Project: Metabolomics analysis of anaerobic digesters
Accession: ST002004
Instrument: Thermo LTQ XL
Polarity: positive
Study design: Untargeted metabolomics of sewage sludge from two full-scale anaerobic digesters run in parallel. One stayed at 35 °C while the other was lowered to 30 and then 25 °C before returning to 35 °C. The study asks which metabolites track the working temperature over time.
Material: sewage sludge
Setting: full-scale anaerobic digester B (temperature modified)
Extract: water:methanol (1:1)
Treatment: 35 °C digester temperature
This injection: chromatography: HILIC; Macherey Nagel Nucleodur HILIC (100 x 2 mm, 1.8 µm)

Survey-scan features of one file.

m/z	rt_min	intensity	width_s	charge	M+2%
412.081	11.39	3.2e5	62	-	-
597.172	11.39	3.5e4	24	-	-
268.098	11.39	2.2e4	11	-	-
164.947	11.39	1.5e4	9	-	-
60.044	11.40	3.7e5	15	-	-
484.621	11.40	1.7e4	10	-	-
106.046	11.40	1.6e4	5	-	-
539.254	11.42	2.2e4	10	-	-
186.978	11.42	1.9e4	6	-	-
388.036	11.42	1.3e4	7	-	-
310.092	11.43	1.9e5	101	-	-
325.073	11.43	5.6e4	12	-	-
246.923	11.43	2.1e4	6	-	-
498.254	11.43	1.6e4	9	-	-
213.090	11.43	9.9e3	10	-	-
595.197	11.45	3.9e4	11	-	-
254.983	11.45	1.3e4	7	-	-
82.026	11.46	4.9e4	13	-	-
105.110	11.46	4.2e4	23	-	-
451.615	11.46	1.2e4	7	-	-
242.962	11.46	1.0e4	18	-	-
73.707	11.46	1.0e4	7	-	-
262.981	11.48	1.1e5	86	-	-
104.976	11.48	2.7e4	24	-	-
64.008	11.48	2.3e4	11	-	-
268.993	11.48	2.1e4	11	-	-
121.969	11.48	1.5e4	5	-	-
459.137	11.48	1.3e4	9	-	-
279.159	11.48	9.0e3	8	-	-
82.945	11.49	2.6e4	8	-	-
198.185	11.49	2.0e4	53	-	-
66.150	11.49	1.7e4	67	-	-
598.174	11.49	1.4e4	5	-	-
342.931	11.49	1.1e4	8	-	-
308.089	11.50	5.6e4	10	-	-
326.067	11.50	4.7e4	34	-	-
311.095	11.50	2.5e4	12	-	-
368.051	11.50	1.9e4	14	-	-
186.975	11.50	1.8e4	8	-	-
203.972	11.53	1.6e4	26	-	-
457.252	11.53	1.5e4	10	-	-
388.036	11.53	1.3e4	18	-	-
178.924	11.53	1.1e4	7	-	-
212.086	11.55	2.7e4	29	-	-
593.703	11.55	1.4e4	8	-	-
176.102	11.55	1.4e4	11	-	-
194.670	11.55	1.3e4	18	-	-
148.060	11.56	3.8e4	14	-	-
570.335	11.56	1.7e4	6	-	-
121.974	11.56	1.6e4	23	-	-
597.012	11.56	1.4e4	17	-	-
284.972	11.58	3.3e5	60	1	-
366.975	11.58	9.4e4	55	-	-
277.061	11.58	1.8e4	30	-	-
510.057	11.58	1.8e4	27	-	-
458.635	11.58	1.7e4	16	-	-
204.967	11.59	3.0e4	58	-	-
104.998	11.59	1.7e4	14	-	-
98.918	11.59	1.6e4	25	-	-
495.087	11.59	1.4e4	5	-	-
82.026	11.61	3.8e4	5	-	-
106.971	11.62	1.8e4	11	-	-
144.927	11.62	1.6e4	18	-	-
199.039	11.62	9.9e3	5	-	-
96.921	11.64	3.1e4	23	-	-
199.180	11.64	8.3e3	6	-	-
331.080	11.65	3.2e4	9	-	-
269.002	11.65	2.3e4	15	-	-
64.016	11.68	7.3e4	4	-	-
286.120	11.68	3.8e4	34	-	-
366.054	11.68	3.3e4	48	-	-
128.953	11.68	2.8e4	14	-	-
308.105	11.68	2.6e4	5	-	-
260.928	11.68	2.6e4	10	-	-
286.107	11.69	3.4e4	16	-	-
122.964	11.71	6.7e4	55	-	-
268.097	11.71	4.8e4	10	-	-
81.987	11.71	4.8e4	25	-	-
331.081	11.71	3.5e4	21	-	-
428.054	11.71	3.4e4	27	-	-
156.042	11.71	1.8e4	32	-	-
186.987	11.71	1.1e4	5	-	-
186.976	11.71	9.3e3	12	-	-
325.073	11.72	6.7e4	18	-	-
82.026	11.72	3.8e4	30	-	-
345.170	11.72	1.4e4	5	-	-
286.254	11.72	1.0e4	10	-	-
256.973	11.74	8.7e3	7	-	-
158.912	11.74	8.6e3	7	-	-
289.112	11.75	2.0e4	25	-	-
218.943	11.77	8.9e4	48	-	-
162.951	11.77	2.3e4	7	-	-
203.972	11.77	1.6e4	18	-	-
124.087	11.77	1.4e4	13	-	-
463.302	11.77	1.4e4	35	-	-
368.051	11.77	8.7e3	8	-	-
325.072	11.78	7.5e4	9	-	-
288.117	11.78	2.5e4	19	-	-
346.051	11.80	7.9e4	59	-	-
360.958	11.80	2.9e4	15	-	-
186.999	11.80	1.9e4	16	-	-
106.996	11.80	1.3e4	8	-	-
269.100	11.80	1.1e4	8	-	-
217.061	11.81	9.7e4	17	-	-
406.072	11.81	5.5e4	49	-	-
105.007	11.81	1.3e4	9	-	-
199.180	11.83	8.5e3	8	-	-
136.940	11.84	2.5e5	58	-	-
195.079	11.84	2.3e5	17	-	-
165.109	11.84	4.3e4	19	-	-
382.949	11.84	2.1e4	8	-	-
419.278	11.84	1.9e4	11	-	-
255.017	11.84	1.7e4	15	-	-
684.428	11.84	1.3e4	9	-	-
308.087	11.86	2.6e4	5	-	-
324.076	11.86	1.9e4	13	-	-
123.092	11.86	1.8e4	10	-	-
300.946	11.89	4.6e4	38	-	-
212.106	11.89	3.0e4	17	-	-
239.043	11.89	2.9e4	12	-	-
76.075	11.89	1.7e4	14	-	-
64.030	11.89	1.5e4	38	-	-
105.001	11.89	8.2e3	5	-	-
166.106	11.90	3.9e4	20	-	-
233.035	11.90	3.7e4	15	-	-
138.938	11.90	2.9e4	45	-	-
77.071	11.90	1.3e4	6	-	-
242.961	11.90	1.2e4	7	-	-
388.036	11.90	8.9e3	7	-	-
62.981	11.91	1.2e4	20	-	-
150.094	11.91	8.2e3	11	-	-
326.067	11.93	7.4e4	23	-	-
180.987	11.93	5.2e4	11	-	-
286.970	11.93	1.4e4	18	-	-
220.941	11.93	1.4e4	21	-	-
196.083	11.93	1.0e4	10	-	-
106.045	11.93	8.4e3	6	-	-
320.094	11.94	1.5e4	28	-	-
76.503	11.94	9.6e3	29	-	-
609.175	11.96	7.2e4	49	-	-
413.084	11.96	9.3e3	6	-	-
123.091	11.97	6.4e4	17	-	-
96.921	11.97	4.4e4	34	-	-
286.100	11.97	1.4e4	10	-	-
106.996	11.97	8.8e3	11	-	-
310.102	11.99	1.7e4	7	-	-
165.109	12.02	5.0e4	9	-	-
98.918	12.05	2.1e4	7	-	-
286.125	12.05	1.9e4	14	-	-
610.177	12.05	1.7e4	43	-	-
207.159	12.05	1.3e4	25	-	-
131.162	12.05	9.0e3	5	-	-
308.078	12.06	1.1e4	4	-	-
459.634	12.06	9.7e3	5	-	-
268.103	12.08	3.7e4	12	-	-
265.111	12.08	3.2e4	11	-	-
540.096	12.08	1.0e4	7	-	-
286.121	12.09	4.0e4	38	-	-
324.076	12.09	1.8e4	35	-	-
308.088	12.11	4.4e4	24	-	-
77.071	12.11	1.4e4	23	-	-
368.051	12.11	1.3e4	31	-	-
121.974	12.11	8.8e3	9	-	-
217.105	12.11	8.4e3	12	-	-
325.073	12.12	9.1e4	21	-	-
81.988	12.12	6.1e4	17	-	-
268.097	12.12	3.6e4	8	-	-
611.172	12.12	1.8e4	23	-	-
735.768	12.12	1.5e4	10	-	-
428.055	12.12	1.5e4	27	-	-
269.098	12.12	1.3e4	5	-	-
384.026	12.12	1.1e4	11	-	-
451.149	12.14	4.3e4	42	-	-
743.132	12.14	1.2e4	7	-	-
194.668	12.15	1.1e4	64	-	-
593.201	12.16	2.3e5	50	-	-
308.089	12.16	3.1e4	27	-	-
728.791	12.16	1.3e4	11	-	-
561.856	12.16	1.3e4	19	-	-
203.972	12.18	1.1e4	8	-	-
288.117	12.19	3.2e4	26	-	-
471.353	12.19	1.9e4	14	-	-
98.918	12.19	1.5e4	23	-	-
148.060	12.19	9.1e3	4	-	-
106.971	12.19	8.3e3	5	-	-
123.091	12.21	6.5e4	12	-	-
326.068	12.21	6.2e4	6	1	-
459.136	12.21	2.4e4	16	-	-
728.457	12.21	9.2e3	13	-	-
450.649	12.22	8.9e4	42	-	-
220.941	12.22	8.5e3	5	-	-
81.988	12.24	5.6e4	29	-	-
82.945	12.24	1.4e4	13	-	-
90.091	12.24	1.1e4	8	-	-
286.106	12.25	3.7e4	24	-	-
382.028	12.25	2.2e4	86	-	-
244.954	12.25	1.0e4	4	-	-
326.067	12.27	7.2e4	35	-	-
601.189	12.27	2.5e4	6	-	-
743.468	12.27	2.0e4	6	-	-
331.081	12.27	1.7e4	11	-	-
286.098	12.28	2.1e4	23	-	-
602.188	12.28	1.7e4	15	-	-
289.110	12.28	1.3e4	5	-	-
62.981	12.28	1.0e4	5	-	-
458.635	12.30	5.7e4	14	1	-
593.703	12.30	2.9e4	8	-	-
114.091	12.30	2.0e4	30	-	-
164.104	12.30	1.3e4	11	-	-
391.284	12.30	1.2e4	29	-	-
124.087	12.30	1.0e4	20	-	-
286.133	12.30	9.7e3	6	-	-
325.073	12.31	9.8e4	39	-	-
193.142	12.31	1.4e4	8	-	-
344.167	12.33	3.3e5	43	-	-
594.204	12.33	5.4e4	35	-	-
286.121	12.33	4.6e4	19	-	-
451.647	12.33	2.1e4	50	-	-
308.112	12.33	1.3e4	12	-	-
268.082	12.33	9.0e3	8	-	-
346.163	12.34	2.4e4	19	-	-
286.183	12.34	1.1e4	15	-	-
64.023	12.34	1.0e4	26	-	-
96.921	12.36	3.6e4	42	-	-
286.100	12.36	2.0e4	29	-	-
268.094	12.36	1.9e4	6	-	-
289.112	12.36	1.9e4	52	-	-
601.690	12.36	1.3e4	27	-	-
243.287	12.36	8.5e3	8	-	-
364.091	12.37	4.4e4	88	-	-
286.108	12.37	4.4e4	6	-	-
120.968	12.39	2.4e4	11	-	-
572.864	12.39	1.8e4	6	-	-
222.152	12.39	1.8e4	64	-	-
324.063	12.39	1.5e4	5	-	-
386.073	12.40	2.4e4	14	-	-
165.109	12.41	8.3e4	17	-	-
268.097	12.41	5.3e4	5	1	-
80.948	12.41	3.4e4	14	-	-
246.206	12.41	1.5e4	18	-	-
507.328	12.41	1.4e4	12	-	-
719.503	12.41	1.2e4	4	-	-
697.522	12.44	3.6e4	10	1	-
610.180	12.44	1.6e4	7	-	-
459.637	12.44	9.7e3	9	-	-
286.130	12.46	1.5e4	12	-	-
151.096	12.46	1.4e4	20	-	-
757.809	12.46	1.0e4	9	-	-
435.250	12.46	1.0e4	10	-	-
165.109	12.47	8.8e4	4	-	-
286.107	12.47	4.2e4	12	-	-
101.070	12.47	2.3e4	33	-	-
324.060	12.47	1.6e4	19	-	-
384.026	12.47	1.0e4	5	-	-
164.140	12.47	9.3e3	6	-	-
305.157	12.47	8.1e3	7	-	-
286.128	12.49	2.4e4	9	-	-
594.205	12.50	3.4e4	19	-	-
584.121	12.50	2.3e4	4	-	-
60.045	12.50	9.0e3	5	-	-
165.109	12.53	8.4e4	4	-	-
164.107	12.53	3.1e4	19	-	-
743.467	12.53	1.5e4	8	-	-
326.067	12.55	6.2e4	25	-	-
288.117	12.55	3.7e4	8	-	-
345.170	12.55	3.1e4	32	-	-
370.295	12.55	1.1e4	13	-	-
74.096	12.56	1.2e5	40	-	-
112.895	12.56	2.2e4	19	-	-
406.073	12.56	1.7e4	11	-	-
82.944	12.56	1.1e4	8	-	-
583.871	12.59	1.8e4	11	-	-
375.250	12.59	1.0e4	20	-	-
268.097	12.61	5.5e4	12	1	-
212.086	12.61	3.6e4	63	-	-
199.180	12.61	1.1e4	25	-	-
158.912	12.61	9.6e3	8	-	-
165.109	12.62	1.1e5	5	-	-
286.101	12.62	2.0e4	29	-	-
214.083	12.62	1.5e4	20	-	-
610.179	12.62	1.3e4	5	-	-
77.004	12.62	8.3e3	6	-	-
80.947	12.64	2.0e4	21	-	-
473.339	12.64	1.8e4	18	2	-
286.254	12.64	1.1e4	80	-	-
164.079	12.64	8.3e3	10	-	-
289.112	12.65	1.7e4	19	-	-
598.875	12.65	1.2e4	14	-	-
114.091	12.65	1.0e4	11	-	-
170.128	12.67	3.0e4	37	-	-
130.159	12.68	2.0e5	41	-	-
124.086	12.68	1.7e4	11	-	-
164.102	12.68	1.4e4	12	-	-
479.276	12.68	1.2e4	23	-	-
268.103	12.70	3.7e4	23	-	-
451.649	12.70	1.3e4	12	-	-
459.633	12.70	1.2e4	5	-	-
136.940	12.71	2.0e5	48	-	-
81.988	12.71	4.9e4	13	-	-
59.061	12.71	1.7e4	12	-	-
459.636	12.73	1.3e4	12	-	-
88.075	12.74	1.4e5	50	-	-
326.067	12.74	6.2e4	25	-	-
386.073	12.74	1.9e4	20	-	-
59.059	12.74	1.7e4	5	-	-
286.122	12.75	4.2e4	12	-	-
196.952	12.75	3.8e4	34	-	-
64.016	12.75	2.7e4	11	-	-
382.029	12.75	2.2e4	15	-	-
308.106	12.75	1.8e4	6	-	-
507.328	12.75	1.5e4	14	-	-
325.049	12.75	1.0e4	4	-	-
288.110	12.77	2.0e5	112	-	-
192.141	12.77	1.2e5	138	-	-
176.139	12.78	1.8e4	51	-	-
324.061	12.78	1.3e4	9	-	-
606.385	12.78	1.1e4	4	-	-
146.094	12.78	8.7e3	5	-	-
286.108	12.80	4.3e4	17	-	-
449.216	12.80	4.1e4	51	-	-
594.206	12.80	1.9e4	5	-	-
166.113	12.80	8.0e3	15	-	-
64.014	12.81	3.1e4	8	-	-
285.973	12.81	9.1e3	27	-	-
308.103	12.83	3.1e4	8	-	-
595.128	12.83	1.6e4	20	-	-
594.876	12.83	1.5e4	17	-	-
269.100	12.83	1.4e4	5	-	-
305.156	12.84	9.5e3	8	-	-
82.026	12.86	2.0e4	9	-	-
217.104	12.86	1.3e4	13	-	-
81.988	12.87	5.0e4	15	-	-
164.104	12.87	2.7e4	16	-	-
122.964	12.89	1.4e4	14	-	-
606.133	12.89	1.4e4	15	-	-
164.099	12.89	1.0e4	17	-	-
458.349	12.89	8.0e3	7	-	-
74.096	12.90	1.5e5	44	-	-
118.086	12.92	2.7e4	12	-	-
96.922	12.92	2.5e4	16	-	-
130.159	12.93	2.6e5	35	-	-
165.109	12.93	1.6e5	18	-	-
288.119	12.93	2.2e4	8	-	-
269.097	12.93	8.5e3	10	-	-
326.067	12.95	4.3e4	29	1	-
346.052	12.95	1.7e4	22	-	-
204.141	12.96	2.8e4	36	-	-
112.895	12.96	1.9e4	17	-	-
146.094	12.96	1.4e4	6	-	-
217.105	12.96	1.1e4	16	-	-
59.061	12.98	1.8e4	7	-	-
386.073	12.99	1.2e4	26	-	-
163.132	12.99	8.5e3	28	-	-
289.113	13.01	1.7e4	33	-	-
402.046	13.01	1.1e4	24	-	-
622.373	13.01	1.0e4	12	-	-
164.107	13.02	7.1e4	4	-	-
286.123	13.02	3.6e4	12	-	-
414.321	13.02	1.1e4	16	-	-
207.159	13.04	1.1e4	20	-	-
390.098	13.05	1.0e4	9	-	-
325.073	13.07	6.8e4	12	-	-
269.101	13.07	9.5e3	8	-	-
77.071	13.08	1.4e4	54	-	-
243.287	13.08	1.1e4	20	-	-
606.384	13.08	8.9e3	11	-	-
140.001	13.10	7.6e4	44	-	-
308.088	13.10	1.1e4	12	-	-
479.276	13.10	1.1e4	31	-	-
463.302	13.11	1.9e4	24	-	-
112.895	13.11	1.2e4	9	-	-
267.172	13.11	1.1e4	9	-	-
164.106	13.12	7.8e4	10	-	-
325.073	13.14	5.9e4	17	-	-
294.928	13.14	9.3e3	4	-	-
344.986	13.14	8.2e3	10	-	-
419.277	13.15	2.9e4	25	-	-
131.162	13.15	1.6e4	14	-	-
80.947	13.15	1.3e4	12	-	-
168.122	13.15	1.2e4	12	-	-
284.972	13.15	8.4e3	12	-	-
345.170	13.15	8.1e3	9	-	-
178.125	13.17	6.2e4	59	-	-
104.107	13.17	2.2e4	9	-	-
384.025	13.17	9.5e3	9	-	-
326.068	13.20	3.6e4	25	-	-
286.129	13.20	1.5e4	33	-	-
458.347	13.20	9.4e3	12	-	-
164.106	13.21	8.9e4	5	-	-
181.028	13.21	8.1e4	42	-	-
286.099	13.21	1.6e4	12	-	-
642.901	13.21	1.1e4	6	-	-
311.096	13.21	1.0e4	11	-	-
140.001	13.23	8.5e4	8	-	-
118.086	13.23	2.8e4	28	-	-
370.295	13.23	1.5e4	13	-	-
193.141	13.23	1.1e4	12	-	-
627.897	13.23	1.1e4	5	-	-
217.104	13.23	1.1e4	9	-	-
194.664	13.23	8.2e3	12	-	-
